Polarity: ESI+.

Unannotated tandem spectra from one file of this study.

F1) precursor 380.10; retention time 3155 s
strong (>30%): 380.1000
medium (5-30%): 264.1441
